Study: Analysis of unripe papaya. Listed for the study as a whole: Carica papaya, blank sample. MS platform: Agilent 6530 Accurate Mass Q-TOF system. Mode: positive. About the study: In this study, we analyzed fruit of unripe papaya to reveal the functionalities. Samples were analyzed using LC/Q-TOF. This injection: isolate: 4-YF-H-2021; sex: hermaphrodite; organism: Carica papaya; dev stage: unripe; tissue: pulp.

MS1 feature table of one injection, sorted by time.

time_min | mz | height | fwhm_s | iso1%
2.32 | 155.018 | 1.3e3 | 4 | -
2.32 | 481.077 | 1.3e3 | 5 | -
2.33 | 266.251 | 1.5e3 | 2 | -
2.33 | 211.071 | 1.3e3 | 4 | -
2.33 | 338.160 | 2.9e3 | 7 | -
2.33 | 517.124 | 1.7e3 | 5 | -
2.33 | 441.023 | 1.7e3 | 4 | -
2.33 | 370.016 | 1.3e3 | 10 | -
2.34 | 181.089 | 1.5e3 | 2 | -
2.34 | 207.055 | 1.4e3 | 4 | -
2.34 | 448.092 | 1.3e3 | 9 | -
2.34 | 295.246 | 1.3e3 | 3 | -
2.34 | 151.041 | 1.2e3 | 2 | -
2.34 | 130.083 | 3.3e3 | 11 | -
2.34 | 277.974 | 2.7e3 | 8 | -
2.34 | 200.045 | 2.5e3 | 2 | -
2.34 | 128.951 | 1.6e3 | 12 | -
2.34 | 291.115 | 3.9e3 | 4 | -
2.34 | 219.026 | 3.3e3 | 7 | -
2.34 | 435.033 | 3.0e3 | 7 | -
2.34 | 162.073 | 1.6e3 | 5 | -
2.34 | 176.106 | 1.5e3 | 6 | -
2.35 | 254.973 | 2.5e3 | 4 | -
2.35 | 342.140 | 1.8e3 | 7 | -
2.35 | 215.039 | 1.5e3 | 6 | -
2.35 | 332.963 | 1.5e3 | 3 | -
2.35 | 143.036 | 1.2e3 | 5 | -
2.35 | 487.062 | 1.9e3 | 17 | -
2.35 | 101.016 | 1.2e3 | 6 | -
2.36 | 263.015 | 1.8e3 | 2 | -
2.36 | 273.098 | 1.4e3 | 2 | -
2.36 | 129.018 | 1.3e3 | 2 | -
2.36 | 231.985 | 1.2e3 | 2 | -
2.36 | 219.099 | 1.5e3 | 3 | -
2.36 | 126.042 | 1.4e3 | 7 | -
2.37 | 307.582 | 1.7e3 | 3 | -
2.37 | 301.012 | 1.7e3 | 7 | -
2.38 | 169.036 | 3.5e3 | 9 | -
2.38 | 82.014 | 1.6e3 | 10 | -
2.38 | 259.093 | 3.7e3 | 6 | -
2.38 | 266.254 | 1.4e3 | 2 | -
2.38 | 126.971 | 1.3e3 | 6 | -
2.38 | 207.061 | 1.2e3 | 2 | -
2.39 | 146.083 | 1.3e3 | 7 | -
2.39 | 292.103 | 1.4e3 | 4 | -
2.39 | 242.088 | 3.0e3 | 10 | -
2.39 | 215.040 | 1.6e3 | 4 | -
2.40 | 292.109 | 1.4e3 | 3 | -
2.40 | 200.043 | 1.7e3 | 3 | -
2.41 | 207.056 | 1.5e3 | 2 | -
2.41 | 451.010 | 1.3e3 | 9 | -
2.41 | 181.086 | 1.5e3 | 3 | -
2.41 | 154.967 | 1.3e3 | 4 | -
2.41 | 148.067 | 1.3e3 | 4 | -
2.41 | 291.114 | 2.8e3 | 1 | -
2.41 | 100.009 | 1.4e3 | 3 | -
2.41 | 204.083 | 1.3e3 | 3 | -
2.42 | 274.223 | 2.0e3 | 3 | -
2.42 | 151.041 | 1.7e3 | 3 | -
2.43 | 123.011 | 3.7e3 | 16 | -
2.43 | 224.080 | 2.4e3 | 3 | -
2.43 | 184.074 | 1.6e3 | 3 | -
2.43 | 276.099 | 1.4e3 | 3 | -
2.44 | 388.990 | 2.8e3 | 14 | -
2.44 | 294.112 | 1.6e3 | 11 | -
2.44 | 184.070 | 1.4e3 | 5 | -
2.44 | 214.006 | 1.2e3 | 2 | -
2.44 | 339.063 | 2.2e3 | 2 | -
2.44 | 368.159 | 1.6e3 | 2 | -
2.44 | 100.009 | 1.3e3 | 8 | -
2.44 | 162.076 | 1.5e3 | 1 | -
2.44 | 249.052 | 1.3e3 | 4 | -
2.44 | 273.106 | 1.3e3 | 2 | -
2.45 | 276.094 | 1.3e3 | 3 | -
2.45 | 353.042 | 1.8e3 | 2 | -
2.45 | 301.009 | 1.7e3 | 3 | -
2.45 | 217.022 | 1.4e3 | 5 | -
2.46 | 154.009 | 3.8e3 | 15 | -
2.46 | 282.131 | 2.1e3 | 2 | -
2.46 | 277.971 | 2.0e3 | 5 | -
2.46 | 237.968 | 1.5e3 | 10 | -
2.46 | 294.104 | 1.5e3 | 2 | -
2.46 | 158.980 | 1.3e3 | 8 | -
2.46 | 292.021 | 3.6e3 | 4 | -
2.46 | 280.269 | 2.5e3 | 3 | -
2.46 | 126.040 | 1.7e3 | 8 | -
2.46 | 286.921 | 1.5e3 | 4 | -
2.46 | 425.040 | 2.7e3 | 11 | -
2.47 | 152.021 | 3.5e3 | 14 | -
2.47 | 169.035 | 3.3e3 | 12 | -
2.47 | 242.086 | 2.9e3 | 2 | -
2.47 | 388.107 | 1.7e3 | 3 | -
2.47 | 410.164 | 1.6e3 | 3 | -
2.47 | 291.115 | 2.8e3 | 7 | -
2.47 | 441.019 | 2.2e3 | 13 | -
2.47 | 157.008 | 1.5e3 | 2 | -
2.47 | 181.089 | 1.3e3 | 13 | -
2.48 | 231.988 | 1.2e3 | 6 | -
2.48 | 113.964 | 3.1e3 | 18 | -
2.48 | 244.086 | 2.4e3 | 2 | -
2.48 | 368.003 | 1.6e3 | 3 | -
2.48 | 214.000 | 1.2e3 | 5 | -
2.48 | 207.052 | 1.2e3 | 13 | -
2.49 | 189.039 | 2.5e3 | 18 | -
2.49 | 137.026 | 1.3e3 | 8 | -
2.49 | 517.122 | 1.2e3 | 6 | -
2.49 | 224.078 | 2.5e3 | 2 | -
2.49 | 353.037 | 2.4e3 | 6 | -
2.49 | 226.070 | 2.1e3 | 4 | -
2.49 | 338.155 | 1.5e3 | 4 | -
2.50 | 259.092 | 3.3e3 | 13 | -
2.50 | 229.018 | 1.4e3 | 4 | -
2.50 | 388.116 | 1.3e3 | 1 | -
2.50 | 237.970 | 1.2e3 | 5 | -
2.50 | 275.099 | 2.4e3 | 5 | -
2.50 | 425.043 | 2.0e3 | 2 | -
2.50 | 330.060 | 1.9e3 | 1 | -
2.50 | 215.040 | 1.8e3 | 5 | -
2.50 | 186.078 | 1.2e3 | 1 | -
2.51 | 177.026 | 3.8e3 | 8 | -
2.51 | 360.151 | 2.3e3 | 8 | -
2.51 | 263.127 | 2.1e3 | 2 | -
2.51 | 330.056 | 2.1e3 | 5 | -
2.51 | 251.065 | 2.0e3 | 3 | -
2.51 | 435.029 | 2.0e3 | 3 | -
2.51 | 368.154 | 1.6e3 | 8 | -
2.51 | 278.112 | 1.2e3 | 5 | -
2.52 | 219.026 | 2.7e3 | 5 | -
2.52 | 214.003 | 1.2e3 | 4 | -
2.52 | 338.159 | 1.2e3 | 10 | -
2.52 | 158.975 | 2.4e3 | 3 | -
2.52 | 150.058 | 2.1e3 | 6 | -
2.53 | 410.163 | 2.1e3 | 6 | -
2.53 | 275.093 | 2.5e3 | 3 | -
2.53 | 238.077 | 2.1e3 | 4 | -
2.53 | 199.096 | 1.5e3 | 2 | -
2.54 | 307.081 | 2.5e3 | 2 | -
2.54 | 122.963 | 1.6e3 | 19 | -
2.54 | 263.013 | 1.3e3 | 3 | -
2.55 | 339.056 | 2.1e3 | 3 | -
2.55 | 186.073 | 1.5e3 | 4 | -
2.55 | 332.957 | 1.2e3 | 2 | -
2.56 | 219.024 | 2.9e3 | 3 | -
2.56 | 126.043 | 1.4e3 | 5 | -
2.56 | 153.033 | 1.2e3 | 7 | -
2.56 | 168.050 | 2.1e3 | 3 | -
2.56 | 277.036 | 1.7e3 | 2 | -
2.57 | 130.081 | 1.6e3 | 5 | -
2.57 | 152.027 | 2.1e3 | 1 | -
2.57 | 183.049 | 2.0e3 | 8 | -
2.57 | 280.994 | 1.3e3 | 4 | -
2.57 | 182.983 | 1.2e3 | 5 | -
2.58 | 435.038 | 1.5e3 | 2 | -
2.58 | 158.005 | 1.4e3 | 2 | -
2.58 | 224.079 | 2.0e3 | 1 | -
2.58 | 149.954 | 1.5e3 | 7 | -
2.59 | 111.011 | 1.5e3 | 3 | -
2.59 | 175.023 | 1.2e3 | 2 | -
2.59 | 158.969 | 3.8e3 | 5 | -
2.60 | 203.049 | 3.4e3 | 2 | -
2.60 | 296.120 | 2.5e3 | 3 | -
2.60 | 219.025 | 2.1e3 | 6 | -
2.60 | 281.139 | 1.9e3 | 2 | -
2.61 | 96.962 | 1.3e3 | 5 | -
2.61 | 203.000 | 3.1e3 | 2 | -
2.61 | 198.024 | 1.4e3 | 3 | -
2.61 | 291.117 | 1.4e3 | 5 | -
2.62 | 248.108 | 3.0e3 | 2 | -
2.62 | 220.079 | 1.3e3 | 5 | -
2.62 | 330.055 | 1.9e3 | 1 | -
2.62 | 250.124 | 1.7e3 | 3 | -
2.62 | 301.006 | 1.4e3 | 1 | -
2.63 | 267.126 | 2.5e3 | 12 | -
2.63 | 388.108 | 1.5e3 | 7 | -
2.63 | 218.137 | 1.3e3 | 5 | -
2.63 | 242.135 | 2.2e3 | 7 | -
2.64 | 310.126 | 2.1e3 | 4 | -
2.64 | 242.138 | 2.0e3 | 3 | -
2.65 | 248.111 | 2.6e3 | 5 | -
2.65 | 310.131 | 2.2e3 | 2 | -
2.65 | 250.127 | 1.2e3 | 6 | -
2.65 | 301.008 | 1.6e3 | 2 | -
2.66 | 113.964 | 1.8e3 | 18 | -
2.66 | 182.984 | 1.5e3 | 4 | -
2.66 | 99.043 | 1.6e3 | 18 | -
2.66 | 203.051 | 3.3e3 | 15 | -
2.67 | 200.038 | 1.5e3 | 3 | -
2.67 | 130.082 | 1.5e3 | 4 | -
2.67 | 296.119 | 2.2e3 | 8 | -
2.68 | 193.038 | 1.3e3 | 4 | -
2.68 | 310.128 | 2.0e3 | 8 | -
2.68 | 337.064 | 1.6e3 | 3 | -
2.68 | 291.116 | 1.3e3 | 3 | -
2.68 | 220.078 | 1.2e3 | 3 | -
2.69 | 312.111 | 2.6e3 | 7 | -
2.69 | 149.952 | 1.9e3 | 8 | -
2.69 | 310.125 | 1.9e3 | 2 | -
2.69 | 143.016 | 1.4e3 | 2 | -
2.70 | 326.123 | 2.5e3 | 11 | 19
2.70 | 175.022 | 1.8e3 | 17 | -
